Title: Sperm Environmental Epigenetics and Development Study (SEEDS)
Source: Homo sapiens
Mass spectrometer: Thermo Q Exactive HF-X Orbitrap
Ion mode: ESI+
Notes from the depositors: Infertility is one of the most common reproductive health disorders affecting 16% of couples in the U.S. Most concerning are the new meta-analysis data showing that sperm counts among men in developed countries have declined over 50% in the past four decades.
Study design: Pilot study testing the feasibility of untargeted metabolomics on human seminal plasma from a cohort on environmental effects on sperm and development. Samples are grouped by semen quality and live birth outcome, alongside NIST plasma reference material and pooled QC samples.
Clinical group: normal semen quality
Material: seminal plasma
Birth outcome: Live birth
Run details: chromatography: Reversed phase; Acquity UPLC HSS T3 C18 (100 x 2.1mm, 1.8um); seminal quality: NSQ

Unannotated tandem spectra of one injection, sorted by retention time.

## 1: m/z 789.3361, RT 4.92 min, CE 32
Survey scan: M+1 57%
84.0445 ... 53
84.0806 ... 41
86.0969 ... 37
88.9277 ... 34
102.0543 ... 53
110.0710 ... 100
129.1023 ... 36
302.8151 ... 33

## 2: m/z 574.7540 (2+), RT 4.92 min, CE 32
84.0445 ... 50
84.0809 ... 49
86.0965 ... 38
102.0553 ... 18
110.0716 ... 100
129.1027 ... 58
130.0495 ... 21
147.0764 ... 20
201.1236 ... 26
239.7234 ... 15
302.7849 ... 27
694.3408 ... 19

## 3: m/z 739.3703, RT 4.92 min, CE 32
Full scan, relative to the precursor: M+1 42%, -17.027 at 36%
70.0653 ... 98
75.9610 ... 33
84.0451 ... 48
93.9482 ... 34
110.0717 ... 83
129.1030 ... 68
187.1441 ... 100
216.0098 ... 43
237.7499 ... 36
302.8164 ... 49
329.3258 ... 39
661.9927 ... 45

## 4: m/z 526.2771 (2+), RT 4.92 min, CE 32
84.0446 ... 37
84.0809 ... 43
86.0965 ... 51
101.0706 ... 14
110.0712 ... 100
127.7324 ... 12
129.1031 ... 44
136.0769 ... 29
157.0982 ... 12
159.7672 ... 12
266.0773 ... 38
283.1273 ... 24
285.0653 ... 13
351.1750 ... 13
393.0874 ... 16
413.1272 ... 51
522.2764 ... 18

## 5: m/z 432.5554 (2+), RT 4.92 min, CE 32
70.0289 ... 5
86.0964 ... 45
87.0553 ... 19
124.0394 ... 15
145.0607 ... 13
155.1179 ... 12
158.0924 ... 6
169.0605 ... 5
170.0446 ... 36
183.1130 ... 25
184.0941 ... 4
186.0876 ... 13
187.0713 ... 56
201.1234 ... 100
202.1268 ... 5
204.0979 ... 99
205.0971 ... 4
229.1184 ... 36
343.1606 ... 21
344.1457 ... 21
387.1903 ... 6
415.1825 ... 13

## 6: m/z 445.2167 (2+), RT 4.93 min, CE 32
72.0810 ... 53
84.0446 ... 100
84.0808 ... 34
86.0965 ... 50
88.0399 ... 15
101.0710 ... 17
102.0551 ... 22
110.0715 ... 60
129.1026 ... 61
130.0490 ... 36
147.0766 ... 10
201.1234 ... 70
226.1196 ... 13
239.1510 ... 10
240.1371 ... 15
241.0838 ... 20
302.7909 ... 8
355.1622 ... 25
361.2111 ... 10
471.2492 ... 9
573.3171 ... 8
579.3162 ... 9

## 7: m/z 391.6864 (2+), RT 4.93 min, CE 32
84.0447 ... 39
86.0966 ... 48
87.1004 ... 15
102.0552 ... 25
132.1020 ... 93
133.1064 ... 49
149.0234 ... 100
167.0338 ... 16
195.0761 ... 16
196.0807 ... 18
213.0894 ... 11
214.0907 ... 20
230.1385 ... 13
231.0977 ... 18
232.0994 ... 18
241.0824 ... 20
242.0849 ... 30
244.1355 ... 15
260.0942 ... 16
307.1645 ... 21
355.1820 ... 33
373.1844 ... 17

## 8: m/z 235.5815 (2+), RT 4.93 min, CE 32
86.0965 ... 12
98.0236 ... 6
163.0621 ... 16
177.0597 ... 8
178.0686 ... 20
187.0737 ... 65
187.5749 ... 9
190.1232 ... 10
190.5642 ... 22
191.0637 ... 5
199.0737 ... 56
199.5721 ... 28
208.0785 ... 5
213.0723 ... 10
225.0181 ... 9
226.5767 ... 7
227.0711 ... 16
229.0857 ... 7
235.5820 ... 100
243.0296 ... 10
302.1050 ... 8
355.1285 ... 8

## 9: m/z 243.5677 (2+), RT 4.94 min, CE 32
84.0448 ... 47
85.0280 ... 52
86.0964 ... 79
90.0553 ... 33
100.1123 ... 24
104.1071 ... 100
132.1016 ... 65
162.0449 ... 37
162.8987 ... 19
176.0423 ... 20
183.9124 ... 17
184.9130 ... 33
185.0473 ... 48
185.0820 ... 31
185.9124 ... 22
197.1284 ... 62
199.0441 ... 23
210.9927 ... 17
212.0542 ... 36
229.0038 ... 58
229.9258 ... 21
235.0562 ... 28

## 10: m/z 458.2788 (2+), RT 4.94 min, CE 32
84.0810 ... 35
86.0965 ... 81
102.0549 ... 5
110.0718 ... 5
129.1023 ... 59
130.0862 ... 7
147.1128 ... 8
185.1661 ... 5
186.1256 ... 5
204.1347 ... 27
215.1392 ... 22
240.1365 ... 9
243.1345 ... 12
315.1674 ... 12
333.1775 ... 8
337.2155 ... 7
392.7334 ... 6
432.2415 ... 10
458.2799 ... 100
545.3291 ... 12
673.4259 ... 17
802.4688 ... 6

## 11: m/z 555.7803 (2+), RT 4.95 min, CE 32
84.0444 ... 63
84.0811 ... 11
86.0965 ... 39
101.0712 ... 19
110.0714 ... 77
129.1019 ... 22
130.0499 ... 54
141.1031 ... 10
147.0768 ... 34
201.1237 ... 100
229.1170 ... 18
241.0836 ... 12
649.3467 ... 10
653.3400 ... 15
655.3571 ... 14
659.0195 ... 17
659.3391 ... 18
664.6865 ... 9
686.3619 ... 10
692.0323 ... 9
692.3600 ... 19
692.6912 ... 12

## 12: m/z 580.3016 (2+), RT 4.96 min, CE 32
84.0442 ... 31
84.0808 ... 30
86.0962 ... 25
101.0713 ... 22
102.0550 ... 16
110.0715 ... 25
129.1024 ... 69
130.0499 ... 25
140.0712 ... 21
147.0765 ... 29
168.0658 ... 15
203.1030 ... 83
215.1382 ... 16
226.1199 ... 26
231.0972 ... 100
243.1409 ... 24
257.1243 ... 17
360.1389 ... 57
473.2251 ... 24
517.2769 ... 20
588.3134 ... 52
687.3828 ... 32
